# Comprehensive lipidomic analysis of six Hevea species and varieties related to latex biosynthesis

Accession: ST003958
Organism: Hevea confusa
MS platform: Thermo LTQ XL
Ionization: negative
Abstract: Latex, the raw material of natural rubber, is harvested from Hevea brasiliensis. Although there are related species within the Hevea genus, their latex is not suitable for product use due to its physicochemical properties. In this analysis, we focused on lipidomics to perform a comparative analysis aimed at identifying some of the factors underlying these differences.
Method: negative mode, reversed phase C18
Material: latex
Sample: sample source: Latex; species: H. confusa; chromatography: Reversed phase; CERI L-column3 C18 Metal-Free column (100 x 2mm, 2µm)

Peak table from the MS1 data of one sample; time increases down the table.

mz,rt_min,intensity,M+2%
1231.9,26.05,4.0e3,-
1262.7,26.11,2.1e3,-
1257.9,26.25,1.3e4,-
1259.9,26.25,5.2e3,-
880.4,26.25,1.8e3,-
215.5,26.25,1.3e3,-
249.1,26.32,1.4e4,-
1063.8,26.32,9.8e3,-
543.1,26.32,4.0e3,-
486.3,26.39,3.1e3,-
503.1,26.60,2.3e3,-
486.3,26.66,2.9e3,-
729.2,26.73,2.3e3,-
1154.9,26.80,1.2e4,-
1144.9,26.80,7.4e3,-
638.1,26.80,3.2e3,-
1003.3,26.80,2.5e3,-
1316.0,26.87,6.1e3,-
792.2,26.87,2.1e3,-
481.0,27.08,3.5e3,-
686.2,27.08,2.8e3,-
1292.0,27.21,3.1e3,-
1318.0,27.28,1.3e4,-
926.2,27.28,3.2e3,-
261.9,27.35,3.1e3,-
425.1,27.49,4.9e3,-
366.3,27.49,1.7e3,-
486.3,27.56,4.2e3,-
638.2,27.56,3.1e3,-
1320.0,27.63,1.3e4,-
594.2,27.69,6.7e3,-
789.2,27.90,3.2e4,-
1322.0,27.90,1.2e4,-
233.2,27.90,6.8e3,-
1296.0,27.90,4.0e3,-
250.2,27.90,2.7e3,-
1093.3,27.90,2.7e3,-
481.0,27.97,3.9e3,-
1122.3,27.97,2.7e3,-
1518.1,28.04,6.7e3,-
1324.0,28.18,5.5e3,-
789.2,28.24,3.5e4,-
925.2,28.24,5.8e3,-
486.3,28.24,4.5e3,-
1520.1,28.31,4.0e3,-
883.2,28.31,4.0e3,-
642.1,28.45,2.0e3,-
1077.3,28.52,6.0e3,-
791.2,28.52,4.8e3,-
852.2,28.52,2.6e3,-
806.2,28.59,9.9e3,-
1002.3,28.59,7.4e3,-
715.2,28.66,5.8e3,-
686.2,28.66,2.8e3,-
805.2,28.80,2.0e4,-
1146.0,28.80,2.6e3,-
881.2,28.87,1.8e4,-
249.1,28.87,1.7e4,-
425.1,28.87,4.3e3,-
1190.6,28.87,2.1e3,-
502.1,28.93,4.4e3,-
790.2,29.00,2.0e4,-
925.2,29.00,7.0e3,-
1064.3,29.00,2.6e3,-
711.2,29.00,2.3e3,-
219.8,29.00,2.2e3,-
1078.3,29.07,4.7e3,-
1113.3,29.07,2.7e3,-
594.2,29.28,6.9e3,-
1079.3,29.35,2.3e3,-
261.8,29.35,2.1e3,-
729.2,29.35,1.8e3,-
485.3,29.41,1.4e4,-
431.0,29.48,1.8e3,-
882.2,29.55,1.1e4,-
481.0,29.55,3.6e3,-
263.9,29.55,3.1e3,-
1001.3,29.69,1.0e4,-
685.2,29.76,5.7e3,-
517.1,29.76,4.6e3,-
1064.3,29.76,2.8e3,-
425.1,29.83,4.1e3,-
581.0,29.83,3.2e3,-
713.2,29.90,3.4e4,-
1093.3,29.90,2.4e3,-
1003.3,29.97,3.4e3,-
1146.0,29.97,2.8e3,-
261.9,29.97,2.7e3,-
1262.7,29.97,2.4e3,-
501.1,30.59,1.7e4,-
531.0,30.59,3.2e3,-
1262.7,30.59,1.8e3,-
593.2,30.66,1.8e4,-
637.1,30.66,8.6e3,-
233.2,30.66,5.7e3,-
250.2,30.66,3.0e3,-
425.1,30.73,4.3e3,-
735.2,30.73,2.7e3,-
789.2,30.80,3.4e4,-
729.2,30.80,3.0e3,-
